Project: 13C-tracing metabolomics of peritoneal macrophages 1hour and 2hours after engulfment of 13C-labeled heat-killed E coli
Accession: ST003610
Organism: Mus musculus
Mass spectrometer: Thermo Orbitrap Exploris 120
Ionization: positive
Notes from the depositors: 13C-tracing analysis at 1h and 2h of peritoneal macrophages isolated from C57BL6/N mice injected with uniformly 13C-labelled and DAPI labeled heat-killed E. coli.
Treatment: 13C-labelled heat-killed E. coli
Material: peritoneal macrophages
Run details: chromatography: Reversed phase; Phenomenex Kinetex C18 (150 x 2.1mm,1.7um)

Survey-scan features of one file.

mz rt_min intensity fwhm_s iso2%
435.306 3.74 5.3e5 2 -
421.278 3.74 5.0e5 2 -
132.032 3.74 4.6e5 4 -
110.542 3.74 4.2e5 4 -
424.777 3.74 4.1e5 3 -
98.961 3.74 4.0e5 2 -
273.917 3.74 3.8e5 2 -
178.981 3.74 3.4e5 2 -
761.590 3.74 3.2e5 5 -
320.887 3.74 3.1e5 4 -
160.984 3.74 3.0e5 5 -
431.213 3.74 2.9e5 3 -
92.004 3.74 2.6e5 2 -
432.212 3.74 2.6e5 2 -
261.465 3.74 2.5e5 6 -
215.983 3.74 2.4e5 4 -
314.943 3.74 2.1e5 1 -
176.954 3.74 1.9e5 2 -
430.214 3.74 1.8e5 2 -
416.789 3.74 1.7e5 1 -
296.965 3.74 1.6e5 2 -
158.973 3.74 1.6e5 3 -
137.964 3.74 1.5e5 2 -
434.298 3.74 1.4e5 2 -
398.842 3.74 1.2e5 2 -
153.993 3.74 7.9e5 2 -
190.978 3.74 6.8e5 3 -
101.010 3.74 5.4e5 4 -
134.530 3.74 5.2e5 2 -
291.885 3.74 4.9e5 2 -
91.028 3.74 4.7e5 2 -
391.778 3.74 4.6e5 2 -
450.727 3.74 4.2e5 2 -
307.900 3.74 3.7e5 2 -
133.975 3.74 3.6e5 4 -
407.346 3.74 2.8e5 4 -
213.010 3.74 2.8e5 2 -
286.892 3.74 2.6e5 3 -
395.756 3.74 2.5e5 2 -
420.764 3.74 2.2e5 3 -
103.032 3.74 2.2e5 2 -
144.957 3.74 2.0e5 2 -
412.741 3.74 2.0e5 3 -
187.995 3.74 1.4e5 2 -
116.972 3.74 1.3e5 2 -
108.518 3.75 9.6e5 3 -
69.994 3.75 8.4e5 2 -
184.485 3.75 8.4e5 3 -
101.012 3.75 7.7e5 3 -
271.917 3.75 7.5e5 3 -
352.291 3.75 7.2e5 5 -
143.997 3.75 6.0e5 2 -
104.031 3.75 4.9e5 4 -
112.967 3.75 4.7e5 2 -
70.013 3.75 4.6e5 2 -
163.965 3.75 4.5e5 3 -
82.022 3.75 4.4e5 2 -
102.509 3.75 4.3e5 3 -
133.031 3.75 4.1e5 2 -
332.911 3.75 4.0e5 2 -
133.030 3.75 3.6e5 1 -
157.988 3.75 3.3e5 4 -
139.018 3.75 3.2e5 4 -
404.245 3.75 3.2e5 4 -
435.237 3.75 3.0e5 4 -
154.486 3.75 2.9e5 3 -
169.984 3.75 2.9e5 3 -
147.952 3.75 2.5e5 2 -
326.937 3.75 2.3e5 3 -
119.957 3.75 1.9e5 4 -
402.765 3.75 1.8e5 2 -
153.959 3.75 1.8e5 4 -
408.257 3.75 1.5e5 3 -
724.528 3.75 1.5e5 4 -
406.748 3.75 6.4e5 3 -
312.943 3.75 4.9e5 2 -
123.049 3.75 4.2e5 3 -
79.018 3.75 3.6e5 2 -
96.515 3.75 3.3e5 5 -
399.266 3.75 2.9e5 2 -
120.536 3.75 2.6e5 2 -
398.341 3.75 2.4e5 5 -
371.766 3.75 2.4e5 3 -
836.544 3.75 2.1e5 6 -
425.749 3.75 1.9e5 3 -
130.035 3.75 1.8e5 4 -
429.213 3.75 1.7e5 3 -
424.767 3.75 1.6e5 2 -
407.824 3.75 1.6e5 1 -
135.970 3.75 1.5e5 3 -
179.991 3.75 1.5e5 4 -
434.306 3.76 6.1e5 3 -
131.035 3.76 5.9e5 1 -
446.735 3.76 3.5e5 4 -
191.001 3.76 3.2e5 2 -
454.248 3.76 3.0e5 3 -
379.251 3.76 3.0e5 3 -
114.518 3.76 2.8e5 4 -
177.981 3.76 2.6e5 4 -
163.491 3.76 2.4e5 4 -
271.894 3.76 2.4e5 3 -
175.480 3.76 2.3e5 3 -
176.492 3.76 2.2e5 1 -
525.375 3.76 2.1e5 3 -
309.895 3.76 1.9e5 4 -
421.729 3.76 1.9e5 2 -
196.993 3.76 1.8e5 2 -
172.991 3.76 1.7e5 3 -
289.157 3.76 1.7e5 3 -
134.032 3.76 1.6e5 3 -
161.995 3.76 1.5e5 4 -
392.280 3.76 1.3e5 2 -
131.022 3.76 6.5e5 3 -
224.012 3.76 4.8e5 7 -
131.023 3.76 3.8e5 4 -
313.929 3.76 2.9e5 2 -
419.756 3.76 2.7e5 3 -
449.726 3.76 2.0e5 4 -
455.827 3.76 1.6e5 2 -
207.501 3.76 1.6e5 2 -
305.900 3.77 5.5e5 4 -
181.996 3.77 5.5e5 2 -
433.735 3.77 5.5e5 4 -
125.964 3.77 5.1e5 5 -
403.743 3.77 4.8e5 4 -
137.038 3.77 4.5e5 4 -
119.514 3.77 4.4e5 3 -
129.536 3.77 3.8e5 4 -
154.475 3.77 3.8e5 4 -
183.982 3.77 2.8e5 6 -
155.975 3.77 2.4e5 4 -
193.999 3.77 1.9e5 3 -
415.261 3.77 1.8e5 5 -
178.991 3.77 1.0e6 6 -
139.963 3.77 8.4e5 9 -
108.023 3.77 8.2e5 4 -
149.988 3.77 6.5e5 2 -
125.530 3.77 5.6e5 5 -
445.735 3.77 4.5e5 3 -
310.162 3.77 3.5e5 5 -
193.504 3.77 3.0e5 2 -
118.017 3.77 2.8e5 2 -
142.959 3.77 2.8e5 11 -
285.894 3.77 2.8e5 4 -
117.024 3.77 2.6e5 4 -
96.011 3.77 2.5e5 4 -
117.026 3.77 2.5e5 4 -
166.954 3.77 2.4e5 4 -
193.006 3.77 2.3e5 3 -
341.924 3.77 2.3e5 2 -
139.527 3.77 2.2e5 2 -
472.246 3.77 2.2e5 2 -
471.246 3.77 2.2e5 4 -
127.972 3.77 2.0e5 3 -
421.735 3.77 1.4e5 2 -
105.016 3.78 7.1e5 3 -
99.011 3.78 6.5e5 11 -
90.005 3.78 6.4e5 5 -
196.017 3.78 6.2e5 8 -
524.371 3.78 5.5e5 3 -
175.492 3.78 3.7e5 3 -
129.525 3.78 3.2e5 2 -
109.516 3.78 2.9e5 4 -
97.969 3.78 2.7e5 4 -
203.022 3.78 2.5e5 6 -
326.920 3.78 2.4e5 4 -
139.041 3.78 2.3e5 8 -
170.961 3.78 2.2e5 8 -
213.142 3.78 2.0e5 3 -
237.020 3.78 1.8e5 4 -
166.983 3.78 1.7e5 6 -
161.494 3.78 1.7e5 3 -
450.228 3.78 1.4e5 2 -
155.987 3.78 3.2e5 4 -
196.994 3.78 3.1e5 2 -
168.484 3.78 3.1e5 6 -
137.964 3.78 1.3e5 3 -
379.752 3.78 1.2e5 2 -
173.959 3.78 1.1e5 2 -
128.536 3.78 1.1e5 2 -
317.900 3.78 9.9e4 2 -
142.967 3.79 3.4e5 4 -
200.000 3.79 3.4e5 5 -
168.999 3.79 2.9e5 4 -
213.946 3.79 2.4e5 2 -
470.238 3.79 2.1e5 3 -
96.961 3.79 2.0e5 7 -
72.937 3.79 1.8e5 3 -
67.996 3.79 1.8e5 3 -
164.994 3.79 1.2e5 2 -
109.524 3.79 7.3e5 9 -
150.996 3.79 2.7e5 5 -
322.883 3.79 1.8e5 3 -
98.015 3.79 1.6e5 4 -
181.978 3.79 1.2e5 2 -
155.991 3.79 7.2e5 10 -
213.983 3.79 3.5e5 6 -
197.037 3.79 2.7e5 8 -
215.980 3.79 1.6e5 7 -
176.954 3.79 1.5e5 2 -
